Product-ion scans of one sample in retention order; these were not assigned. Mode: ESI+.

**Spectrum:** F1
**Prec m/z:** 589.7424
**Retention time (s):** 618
#m/e|intensity
81.0322|14
173.1581|11
223.8868|11
254.0468|12
301.2188|25
587.4186|52
587.4963|10
587.5502|100
588.2063|11
589.7379|100

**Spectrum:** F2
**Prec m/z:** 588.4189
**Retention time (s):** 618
#m/e|intensity
173.1558|66
301.2192|28
310.3339|30
327.2287|33
467.5470|31
479.3305|37
545.2025|38
584.7922|38
585.4108|52
588.4122|100

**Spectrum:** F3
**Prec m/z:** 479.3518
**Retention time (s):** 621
#m/e|intensity
90.9765|46
124.9401|31
142.9431|29
217.9188|31
295.8986|24
311.1375|100
332.1537|23
381.3524|49
447.2738|27
474.8842|31

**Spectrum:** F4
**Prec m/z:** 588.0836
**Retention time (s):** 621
#m/e|intensity
158.9617|100
214.1586|67
243.1815|80
279.0716|71
387.2860|64
416.9735|69
501.8437|58
521.0092|64
544.9998|75
585.4017|71

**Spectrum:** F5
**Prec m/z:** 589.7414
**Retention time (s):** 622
#m/e|intensity
115.1128|8
158.9607|4
160.1114|4
247.1714|7
266.8545|6
285.8727|14
359.1770|4
587.4064|16
587.5487|26
589.7388|100

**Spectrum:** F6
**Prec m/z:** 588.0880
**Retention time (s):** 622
#m/e|intensity
173.1519|68
214.1543|90
243.1761|85
272.1931|73
283.2847|60
330.2409|63
480.5354|70
553.8792|100
585.3951|92
585.9161|100

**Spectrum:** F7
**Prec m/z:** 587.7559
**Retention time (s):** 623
#m/e|intensity
216.9186|58
275.1400|40
285.8727|55
301.6895|38
353.2133|65
444.9856|41
518.9628|38
542.9742|36
574.6573|45
585.4014|100

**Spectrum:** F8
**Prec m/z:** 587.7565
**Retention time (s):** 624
#m/e|intensity
90.9749|77
148.0065|72
185.1333|100
203.1035|81
219.0051|70
226.9406|67
284.9915|77
378.8883|72
383.0003|77
516.9758|91

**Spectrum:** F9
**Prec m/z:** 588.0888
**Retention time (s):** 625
#m/e|intensity
81.0304|57
151.1106|44
168.1080|43
173.1447|39
184.9808|40
185.1318|84
214.1554|52
379.2631|51
529.3289|43
585.3942|100

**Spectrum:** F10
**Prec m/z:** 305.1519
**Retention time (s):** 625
#m/e|intensity
92.0600|33
104.0088|35
151.0102|43
168.0377|65
170.0298|44
190.0150|43
212.2421|41
219.9328|33
303.1408|100
303.2816|27

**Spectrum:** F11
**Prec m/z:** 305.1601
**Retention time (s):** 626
#m/e|intensity
87.9766|8
91.0557|9
122.0196|3
155.9592|4
163.0094|4
168.0401|14
190.0205|13
212.2346|12
303.1360|3
305.1562|100

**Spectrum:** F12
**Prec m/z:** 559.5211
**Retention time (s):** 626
#m/e|intensity
117.0880|4
123.0895|5
125.0948|4
142.9469|4
145.0865|4
185.1337|4
226.9504|5
556.4864|4
557.3891|8
559.5198|100

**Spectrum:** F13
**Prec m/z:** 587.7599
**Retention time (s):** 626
#m/e|intensity
184.0469|52
206.1417|44
213.1133|44
243.1769|100
289.9458|47
348.0345|52
466.3323|44
561.8715|53
563.1988|44
585.3958|48

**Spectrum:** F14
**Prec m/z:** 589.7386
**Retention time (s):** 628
#m/e|intensity
117.0908|11
272.2008|10
301.7630|10
305.1274|9
352.8903|9
500.2523|11
584.5515|13
587.4020|54
587.5486|43
589.7386|100

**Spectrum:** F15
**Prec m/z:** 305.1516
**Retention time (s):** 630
#m/e|intensity
90.9784|22
91.0548|20
104.0071|21
113.0596|25
168.0170|20
190.0232|100
213.2398|26
243.9819|21
247.0979|20
303.1394|76

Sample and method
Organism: Homo sapiens
MS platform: maXis
Study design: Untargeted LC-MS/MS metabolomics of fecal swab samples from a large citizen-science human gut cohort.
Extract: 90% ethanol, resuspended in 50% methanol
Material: feces
Title: AmericanGut3K dataset
Accession: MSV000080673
